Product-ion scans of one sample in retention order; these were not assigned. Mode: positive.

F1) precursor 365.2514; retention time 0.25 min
185.1185 (7) 191.1576 (5) 203.1333 (32) 214.0909 (5) 347.2388 (9) 365.2503 (100)

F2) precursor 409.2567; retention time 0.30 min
200.0288 (3) 205.1052 (5) 226.0833 (3) 349.2463 (13) 409.2567 (100)

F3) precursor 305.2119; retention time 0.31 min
121.0683 (5) 127.0586 (9) 139.0622 (6) 141.0769 (4) 151.0635 (7) 169.0786 (8) 200.0949 (3) 220.1073 (10) 238.1232 (4) 305.2113 (100)

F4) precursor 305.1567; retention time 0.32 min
84.0459 (3) 121.0475 (2) 127.0359 (8) 139.0383 (9) 141.0141 (4) 141.0511 (2) 151.0357 (6) 169.0473 (7) 170.0565 (3) 200.0581 (3) 208.0682 (3) 220.0683 (13) 238.0799 (8) 305.1560 (100)

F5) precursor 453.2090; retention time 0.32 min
164.9286 (5) 203.0495 (4) 205.0681 (5) 214.0064 (4) 393.2053 (14) 394.2052 (6) 453.2102 (100)

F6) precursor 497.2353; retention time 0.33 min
164.9297 (5) 185.0399 (4) 198.8602 (5) 199.9899 (4) 203.0523 (10) 205.0721 (4) 219.0804 (3) 365.1046 (11) 381.0728 (4) 437.2368 (12) 438.2408 (5) 497.2339 (100)

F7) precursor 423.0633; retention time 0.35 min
185.0427 (11) 203.0532 (31) 244.0789 (5) 365.1046 (100) 366.1102 (14)

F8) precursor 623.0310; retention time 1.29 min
208.0155 (16) 289.0001 (15) 289.9403 (14) 337.2148 (11) 349.9408 (19) 371.9366 (12) 382.9606 (14) 384.8111 (19) 393.9698 (35) 396.9474 (11) 413.9842 (23) 459.9315 (13) 467.8315 (11) 477.9807 (32) 478.0309 (16) 478.9936 (21) 489.9591 (12) 526.8426 (13) 540.0129 (96) 558.0211 (16) 560.0114 (11) 623.0273 (100)

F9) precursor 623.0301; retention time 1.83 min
246.9883 (15) 266.9816 (12) 291.9618 (11) 318.8517 (12) 329.9539 (10) 372.9446 (10) 375.9306 (12) 393.9580 (12) 413.9737 (18) 414.1069 (16) 415.9771 (11) 426.9751 (14) 454.9458 (11) 475.9855 (32) 477.9880 (17) 478.9810 (10) 480.0083 (12) 486.9845 (11) 510.7350 (11) 540.0028 (81) 540.2186 (11) 558.0304 (25) 602.0078 (9) 623.0340 (100)

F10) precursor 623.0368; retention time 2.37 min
191.9704 (22) 229.0314 (12) 247.9081 (14) 250.9325 (17) 267.9420 (14) 304.7923 (18) 347.9776 (12) 353.9447 (16) 393.9694 (19) 408.8991 (18) 413.9792 (29) 415.9748 (26) 426.7785 (12) 438.8696 (17) 457.9761 (16) 476.0131 (14) 477.9914 (29) 479.0197 (26) 487.3559 (20) 540.0049 (78) 540.0601 (33) 558.0231 (39) 559.0154 (12) 623.0369 (100)

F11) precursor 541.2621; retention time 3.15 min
120.0856 (8) 136.0798 (13) 145.0203 (8) 167.1014 (11) 173.1378 (8) 189.0888 (8) 201.1255 (14) 213.0857 (13) 213.1370 (11) 227.1381 (10) 229.1556 (12) 244.0814 (9) 256.1064 (9) 261.1207 (14) 269.0714 (10) 313.7956 (11) 324.1831 (9) 351.1042 (9) 353.1572 (9) 353.1982 (8) 367.0979 (12) 368.1573 (9) 372.1244 (9) 374.6503 (8) 386.4468 (8) 404.2501 (8) 411.1031 (8) 436.6681 (10) 480.1467 (9) 481.2573 (10) 495.2058 (8) 507.6541 (10) 530.2629 (16) 530.2994 (9) 539.6614 (12) 541.2557 (100)

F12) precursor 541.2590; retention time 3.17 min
86.0962 (7) 102.0544 (5) 116.0675 (7) 121.0857 (7) 129.1019 (5) 130.0670 (5) 137.0623 (6) 137.1107 (7) 183.1548 (5) 187.1079 (9) 188.0383 (5) 197.1288 (6) 198.0883 (6) 199.1773 (5) 200.1328 (5) 201.0838 (6) 219.0416 (5) 229.1564 (5) 248.2489 (6) 251.0911 (5) 257.0782 (5) 280.1699 (7) 294.1420 (6) 357.2095 (5) 358.1964 (5) 370.1752 (10) 378.2070 (6) 426.2527 (5) 437.1774 (7) 438.0254 (5) 444.2539 (8) 466.8494 (6) 497.2331 (6) 500.5309 (5) 502.7533 (5) 541.2577 (100)

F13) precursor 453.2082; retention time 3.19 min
84.0452 (6) 106.0523 (4) 110.0734 (14) 115.0880 (6) 115.1071 (6) 122.0261 (6) 128.1115 (5) 129.1016 (6) 129.1264 (6) 132.1063 (5) 140.0582 (5) 141.1043 (8) 144.1215 (5) 148.0898 (5) 166.0864 (4) 172.0799 (5) 177.1012 (5) 185.0561 (7) 197.0492 (5) 197.1272 (6) 200.0682 (5) 201.1151 (5) 209.0967 (5) 224.1387 (5) 225.1152 (6) 253.0878 (8) 256.0934 (7) 292.1314 (5) 295.1400 (6) 321.0238 (4) 329.2131 (5) 358.2090 (5) 372.1805 (5) 388.2446 (6) 418.2137 (4) 453.2076 (100)

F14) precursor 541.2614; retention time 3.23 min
86.1007 (3) 98.0632 (4) 99.0566 (3) 111.0699 (3) 120.0849 (5) 129.1062 (7) 129.1580 (4) 143.0915 (3) 144.0881 (3) 159.0972 (4) 182.0622 (3) 209.0876 (3) 211.1445 (4) 215.1382 (3) 229.1155 (3) 231.0986 (5) 248.0952 (3) 267.0693 (3) 291.1260 (4) 294.1347 (3) 327.1272 (3) 329.3635 (3) 331.2233 (3) 332.2058 (3) 392.2913 (3) 395.1735 (3) 402.2118 (3) 416.8334 (3) 463.7917 (4) 481.5762 (3) 488.2361 (3) 489.2515 (4) 497.2223 (5) 499.2475 (3) 524.2595 (3) 541.2601 (100)

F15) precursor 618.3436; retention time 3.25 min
86.0975 (68) 110.0676 (57) 120.0855 (79) 129.1040 (51) 143.1176 (55) 157.0656 (42) 171.1122 (89) 173.0523 (44) 183.1136 (48) 191.0702 (45) 201.0892 (43) 201.1211 (90) 215.1399 (76) 228.1404 (51) 229.1507 (52) 230.0780 (50) 231.0925 (76) 242.1492 (51) 243.1312 (97) 245.0769 (51) 284.1645 (81) 302.1681 (73) 336.1973 (50) 341.2041 (65) 352.1187 (67) 353.9637 (43) 359.2079 (52) 381.2027 (45) 403.0654 (44) 458.2289 (54) 464.7162 (54) 520.7819 (54) 540.0043 (100) 600.3433 (46) 607.3154 (42) 615.3430 (78)

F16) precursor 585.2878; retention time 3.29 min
86.0971 (8) 136.0777 (7) 141.1103 (10) 156.0998 (7) 167.0769 (7) 173.1300 (8) 187.0824 (7) 188.0390 (8) 193.0270 (9) 215.1397 (8) 217.1374 (7) 220.0646 (13) 226.0858 (7) 228.0940 (7) 233.0678 (7) 238.0752 (9) 256.0749 (8) 297.1508 (7) 301.1301 (10) 315.1862 (7) 315.6613 (9) 324.1247 (7) 336.1632 (11) 381.2313 (11) 389.7108 (13) 399.2157 (7) 410.2774 (7) 420.4312 (7) 421.2249 (7) 427.6774 (8) 468.2300 (9) 497.1685 (7) 541.2534 (16) 541.2877 (8) 578.9748 (8) 585.2861 (100)

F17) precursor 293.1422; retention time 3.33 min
102.0565 (7) 107.0517 (8) 119.0027 (10) 120.0841 (21) 124.0750 (9) 129.0991 (8) 139.0549 (8) 155.0067 (7) 159.0788 (7) 161.0614 (28) 174.0711 (7) 175.1159 (8) 179.0249 (7) 198.0639 (7) 202.1121 (8) 207.0555 (35) 217.8540 (9) 218.0950 (15) 225.0672 (7) 227.1089 (8) 231.1150 (13) 232.0518 (7) 233.0707 (8) 237.1609 (10) 240.1120 (7) 243.1188 (9) 249.1141 (24) 251.0820 (35) 257.1037 (9) 258.0542 (8) 262.1262 (13) 271.1301 (23) 272.1414 (7) 277.0972 (25) 277.1399 (7) 293.1433 (100)

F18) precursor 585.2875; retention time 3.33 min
120.0802 (4) 154.0858 (4) 175.0896 (4) 183.1124 (3) 194.1039 (3) 197.1332 (4) 199.0695 (4) 207.1126 (4) 210.0981 (4) 211.1091 (4) 213.0820 (5) 214.1173 (5) 220.0820 (6) 227.1108 (4) 243.1355 (4) 245.0747 (4) 250.0961 (4) 256.1549 (4) 260.0941 (3) 282.9997 (3) 309.1212 (4) 312.1371 (3) 344.1351 (3) 355.1854 (3) 357.2039 (3) 363.1183 (4) 365.1638 (3) 396.1794 (4) 400.6948 (4) 403.0721 (5) 435.1544 (4) 435.7030 (3) 541.3422 (3) 573.8727 (4) 576.2643 (3) 585.2877 (100)

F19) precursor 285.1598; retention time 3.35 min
127.1161 (14) 130.0390 (7) 131.0627 (6) 136.0886 (8) 144.0741 (6) 149.0158 (10) 163.1494 (5) 167.0579 (4) 184.1699 (100) 185.1769 (12) 191.1820 (5) 199.0786 (5) 223.1663 (5) 227.0662 (6) 230.8978 (5) 252.0774 (5)

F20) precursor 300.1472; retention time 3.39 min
96.0424 (4) 109.0986 (5) 114.0536 (5) 120.0554 (6) 126.0146 (5) 130.0199 (4) 138.0356 (6) 140.9998 (13) 141.9585 (5) 142.9929 (11) 146.0301 (6) 154.0069 (5) 156.0239 (5) 168.9986 (7) 170.0117 (4) 183.0328 (16) 184.0160 (100) 184.1073 (4) 185.0256 (19) 186.0128 (31) 186.0384 (5) 187.0186 (4) 200.0839 (4) 211.0264 (8) 212.0379 (24) 214.0290 (11) 223.0915 (5) 227.0602 (26) 228.0664 (6) 229.0551 (29) 249.0448 (4) 295.1277 (5)

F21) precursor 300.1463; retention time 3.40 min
101.9362 (5) 102.0149 (4) 130.1019 (4) 138.0330 (5) 140.9989 (16) 142.0122 (6) 156.0207 (11) 168.0068 (8) 169.0156 (4) 170.0029 (5) 170.9696 (5) 182.0474 (5) 183.0318 (25) 184.0165 (100) 184.0438 (8) 185.0192 (20) 186.0132 (33) 187.0034 (7) 212.0340 (45) 227.0569 (40) 228.0622 (6) 229.0547 (10)

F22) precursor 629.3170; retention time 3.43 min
115.0861 (3) 118.1176 (3) 132.1036 (3) 136.0771 (5) 183.1512 (3) 193.1113 (3) 197.1260 (7) 201.1231 (7) 215.1346 (12) 220.0693 (3) 225.1177 (7) 229.1408 (3) 241.0879 (3) 241.1949 (3) 244.1311 (4) 248.0831 (3) 252.1174 (3) 255.1397 (3) 260.2019 (3) 267.1064 (3) 281.1543 (5) 308.2092 (3) 313.2318 (4) 328.0485 (3) 350.1677 (4) 354.1660 (3) 362.0908 (3) 405.6943 (3) 406.1848 (5) 447.2448 (3) 465.2119 (3) 467.1905 (3) 476.1819 (3) 539.1879 (3) 585.2929 (6) 629.3160 (100)

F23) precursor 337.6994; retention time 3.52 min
110.0733 (39) 129.1043 (57) 133.0853 (51) 142.0688 (40) 152.0598 (66) 166.0579 (36) 170.0619 (36) 174.0708 (47) 177.1087 (37) 177.9767 (39) 179.9984 (35) 181.0362 (51) 189.0438 (68) 194.0689 (38) 201.1150 (46) 219.0752 (43) 229.1006 (62) 233.0693 (100) 235.0954 (41) 240.1125 (47) 240.2369 (35) 252.0786 (35) 262.1653 (38) 267.0793 (50) 272.1386 (39) 277.1038 (64) 277.1375 (42) 279.1469 (42) 293.1388 (54) 293.1788 (38) 294.1069 (45) 302.9518 (43) 305.1898 (43) 315.1503 (43) 318.1358 (38) 331.1697 (43)

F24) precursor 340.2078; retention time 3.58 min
120.0920 (39) 125.0603 (40) 133.0860 (38) 134.0881 (43) 139.0695 (35) 150.0580 (36) 169.0945 (35) 173.1321 (39) 194.1310 (48) 195.0092 (33) 199.0942 (41) 203.0325 (32) 217.0866 (43) 227.0628 (33) 229.0668 (39) 229.1535 (32) 239.1452 (42) 242.1066 (47) 249.1184 (42) 251.0860 (39) 252.1514 (52) 266.9711 (32) 278.1628 (36) 280.1591 (38) 315.1545 (44) 315.8301 (33) 321.2057 (32) 327.1412 (38) 337.1696 (95) 337.6677 (100) 337.7030 (58) 338.1765 (96)

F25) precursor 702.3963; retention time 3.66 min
88.0404 (6) 132.0791 (6) 146.0628 (6) 157.0904 (6) 160.0908 (7) 186.0885 (6) 189.0730 (7) 197.0303 (6) 200.1378 (6) 216.1376 (12) 231.1255 (7) 284.1933 (8) 285.1225 (8) 302.1678 (6) 327.2331 (6) 329.1844 (6) 345.2238 (6) 364.1716 (6) 400.2190 (9) 404.1684 (7) 409.2101 (7) 411.0567 (8) 413.2343 (10) 421.1938 (6) 468.1869 (7) 479.2952 (6) 525.2405 (8) 548.2127 (9) 559.1246 (7) 636.3253 (6) 685.3619 (6) 686.8396 (8) 694.8636 (6) 695.6501 (6) 700.7427 (7) 702.4000 (100)

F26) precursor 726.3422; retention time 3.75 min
87.1017 (7) 129.1025 (19) 213.1570 (9) 226.1208 (9) 229.1525 (12) 244.1227 (10) 247.1159 (7) 270.1393 (8) 277.1087 (7) 294.1782 (10) 297.2031 (7) 315.1707 (6) 344.1758 (7) 355.2260 (7) 373.1715 (9) 394.6894 (8) 492.9769 (9) 498.2627 (7) 552.7490 (8) 553.2686 (8) 557.8067 (7) 563.0924 (7) 603.9365 (7) 605.1494 (7) 613.2892 (8) 644.3099 (12) 644.7922 (8) 662.3090 (8) 683.9795 (9) 685.8651 (7) 700.3227 (6) 709.5096 (9) 717.8409 (7) 723.7294 (7) 724.3340 (8) 726.3350 (100)

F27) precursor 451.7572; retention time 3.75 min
86.1107 (14) 113.0772 (22) 120.0827 (17) 141.0687 (20) 143.1286 (16) 157.1288 (13) 166.0912 (19) 173.1290 (100) 184.0717 (26) 185.0568 (14) 185.0983 (13) 201.1223 (49) 202.0821 (43) 230.0763 (83) 237.1330 (20) 249.1187 (17) 254.1611 (34) 271.1770 (22) 281.1128 (32) 288.1979 (21) 293.1703 (13) 296.1295 (16) 297.1480 (15) 304.1649 (19) 321.7029 (14) 343.1633 (28) 356.7071 (15) 358.8397 (15) 367.1984 (13) 384.2151 (16) 386.1773 (15) 402.2294 (17) 417.2439 (27) 427.6954 (14) 441.2169 (14) 444.7267 (18)

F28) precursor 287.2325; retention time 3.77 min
121.9917 (6) 127.1135 (23) 128.1164 (6) 163.0244 (8) 176.9849 (5) 184.1711 (100) 185.1743 (33) 190.0968 (5) 233.0717 (8) 281.1181 (5)

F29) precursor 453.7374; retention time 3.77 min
157.0636 (15) 157.1072 (12) 173.1292 (100) 184.0716 (21) 185.0538 (39) 185.1019 (14) 201.1243 (16) 202.0816 (46) 230.0777 (60) 230.1149 (13) 231.0772 (13) 233.1655 (21) 239.1019 (28) 249.1221 (17) 251.1225 (13) 254.1645 (21) 269.1256 (22) 281.1134 (30) 286.1519 (13) 288.2079 (15) 291.0961 (12) 304.1601 (24) 309.1039 (21) 325.1487 (13) 344.1602 (20) 352.2016 (13) 358.1880 (13) 386.1684 (39) 386.2066 (14) 399.2210 (12) 406.7224 (13) 416.1955 (15) 417.2418 (41) 418.2437 (30) 436.7188 (17) 451.2247 (54)

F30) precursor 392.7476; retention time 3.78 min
118.0886 (5) 120.0824 (12) 121.0703 (7) 129.1039 (12) 136.0756 (5) 140.0711 (7) 152.1093 (100) 153.1135 (8) 156.1049 (7) 157.1292 (7) 158.0838 (7) 158.1169 (6) 166.0946 (7) 167.0739 (6) 170.1174 (38) 186.1250 (6) 194.0893 (6) 201.1264 (16) 208.1444 (6) 235.1147 (8) 236.0882 (6) 239.0011 (6) 254.0581 (6) 272.8838 (6) 274.1214 (7) 276.0417 (7) 302.0801 (7) 315.0200 (5) 315.0913 (7) 327.8681 (8) 339.0065 (5) 346.1351 (5) 359.0782 (6) 366.1941 (6) 379.1750 (5) 379.1986 (6)

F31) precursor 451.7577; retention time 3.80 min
86.0993 (7) 112.0879 (6) 118.0856 (6) 120.0807 (7) 156.0115 (6) 173.1287 (100) 174.1340 (9) 185.1047 (6) 201.1211 (14) 236.1461 (6) 237.1344 (11) 238.1379 (4) 254.1618 (20) 284.1617 (7) 293.1560 (4) 302.1752 (7) 303.1714 (5) 342.6966 (8) 352.1976 (5) 352.6991 (4) 373.2364 (8) 401.2202 (9) 425.2361 (4) 449.2398 (5)

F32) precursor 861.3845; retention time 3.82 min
225.0865 (1) 229.1544 (1) 274.0986 (1) 319.6570 (1) 321.1942 (1) 368.1334 (1) 479.2574 (1) 683.9819 (1) 686.2131 (1) 707.6035 (1) 772.0363 (1) 807.9258 (1) 828.6813 (1) 836.3568 (1) 840.5802 (1) 843.2870 (1) 847.6970 (1) 850.1366 (1) 851.2586 (1) 853.0798 (1) 856.8629 (1) 857.4175 (1) 857.6323 (2) 859.3206 (1) 859.6139 (1) 861.3854 (100)

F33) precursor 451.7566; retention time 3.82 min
87.1009 (6) 113.0728 (5) 126.0563 (5) 128.1080 (10) 129.1065 (5) 132.0815 (5) 173.1301 (100) 174.1330 (7) 201.1184 (7) 204.1025 (5) 212.1413 (6) 216.1364 (5) 217.1305 (5) 229.1630 (7) 237.1356 (11) 238.1341 (6) 240.0573 (6) 254.1613 (26) 269.1220 (6) 285.1136 (6) 293.1631 (14) 302.1739 (18) 303.1649 (5) 319.6649 (5) 320.1710 (6) 342.6837 (5) 351.6968 (8) 352.2013 (11) 373.2379 (8) 384.1982 (12) 398.2109 (6) 401.1685 (6) 401.2392 (16) 414.2054 (5) 429.2221 (9) 449.2406 (11)

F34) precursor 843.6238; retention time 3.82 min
155.0827 (5) 215.1348 (5) 337.1571 (5) 356.2069 (6) 375.2488 (5) 382.2013 (5) 414.1957 (5) 488.8994 (5) 502.1908 (5) 554.0493 (8) 554.2816 (5) 569.2759 (5) 572.2244 (5) 583.2962 (5) 585.0745 (5) 619.8057 (6) 630.8149 (6) 631.2922 (5) 643.3121 (5) 661.3545 (5) 663.3532 (7) 668.6807 (6) 670.2941 (6) 731.3796 (6) 752.1406 (5) 767.8027 (6) 780.3057 (5) 787.9053 (7) 795.8472 (5) 801.2090 (5) 810.0538 (6) 834.9103 (7) 840.4607 (6) 840.8906 (5) 841.4156 (10) 843.6298 (100)

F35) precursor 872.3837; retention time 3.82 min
269.1521 (7) 309.2162 (9) 319.1542 (7) 456.6682 (10) 488.2610 (7) 500.2338 (8) 627.1629 (6) 634.8432 (6) 748.7119 (7) 759.8871 (11) 775.7208 (6) 797.5970 (8) 859.3502 (9) 859.8674 (8) 860.3483 (9) 860.8918 (10) 861.1041 (10) 861.1507 (13) 861.3978 (20) 861.6454 (24) 862.1484 (7) 863.4089 (6) 865.3755 (6) 865.5903 (9) 867.0141 (8) 867.3859 (7) 869.3774 (7) 869.6519 (10) 869.8866 (13) 869.9757 (6) 870.3885 (17) 870.6318 (17) 870.8734 (21) 872.3760 (100)

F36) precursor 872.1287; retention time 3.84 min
187.1119 (3) 245.1245 (3) 324.2319 (3) 328.1898 (3) 530.2419 (3) 611.3657 (3) 715.0801 (3) 775.3286 (3) 781.7477 (3) 818.0491 (3) 833.6636 (3) 834.0033 (4) 843.8822 (5) 844.8607 (3) 860.8817 (5) 861.0969 (3) 861.1497 (13) 861.3611 (5) 861.6244 (6) 861.8759 (6) 862.1606 (4) 862.3884 (7) 863.3775 (3) 866.9102 (3) 868.6139 (3) 868.8601 (6) 869.6004 (3) 869.8775 (3) 870.3976 (9) 870.6216 (21) 872.1321 (100)

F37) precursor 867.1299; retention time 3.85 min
97.0303 (18) 246.1173 (19) 360.2093 (18) 679.2849 (25) 717.3646 (17) 749.5351 (19) 750.4998 (18) 757.2153 (17) 766.2202 (18) 774.0667 (16) 822.8549 (17) 841.3129 (17) 843.3763 (29) 844.1364 (47) 848.5220 (20) 853.9508 (22) 856.4119 (23) 859.2648 (17) 860.6177 (19) 861.1305 (52) 861.6216 (31) 861.6693 (24) 861.8835 (27) 862.1524 (22) 862.3657 (32) 862.4084 (16) 862.6809 (59) 862.8932 (100) 862.9561 (18) 863.6155 (21) 863.7091 (20) 864.6320 (25) 864.8890 (19) 865.1316 (27) 865.6246 (28) 867.1199 (42)

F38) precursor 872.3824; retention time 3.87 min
564.2836 (1) 736.4573 (1) 817.4354 (1) 832.2369 (1) 841.2452 (1) 843.1055 (1) 843.3685 (1) 843.6252 (2) 843.8803 (2) 844.1516 (3) 844.3688 (1) 848.2896 (1) 848.8533 (1) 852.6019 (2) 852.8947 (1) 853.1080 (1) 853.8815 (1) 857.8170 (1) 860.8857 (1) 861.1247 (2) 861.3827 (2) 861.6547 (1) 861.8669 (1) 862.6849 (1) 865.6937 (1) 867.6234 (1) 868.3679 (2) 869.1511 (1) 869.3971 (1) 869.8799 (1) 870.0962 (1) 870.3792 (2) 870.5645 (1) 870.6163 (2) 870.8569 (2) 872.3837 (100)

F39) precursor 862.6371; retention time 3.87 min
860.8854 (53) 861.1321 (100) 862.6376 (8)

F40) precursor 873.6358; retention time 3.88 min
871.8838 (51) 872.1303 (100) 873.6295 (6)

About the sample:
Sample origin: Homo sapiens
MS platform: maXis
Preparation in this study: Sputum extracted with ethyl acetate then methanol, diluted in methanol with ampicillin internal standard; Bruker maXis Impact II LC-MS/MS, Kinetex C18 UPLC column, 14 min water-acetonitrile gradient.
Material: sputum
Extract: ethyl acetate and methanol
Clinical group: cystic fibrosis
Method: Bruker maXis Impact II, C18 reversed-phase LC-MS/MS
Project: Longitudinal CF Sputum Samples
Keywords: Cystic Fibrosis
MassIVE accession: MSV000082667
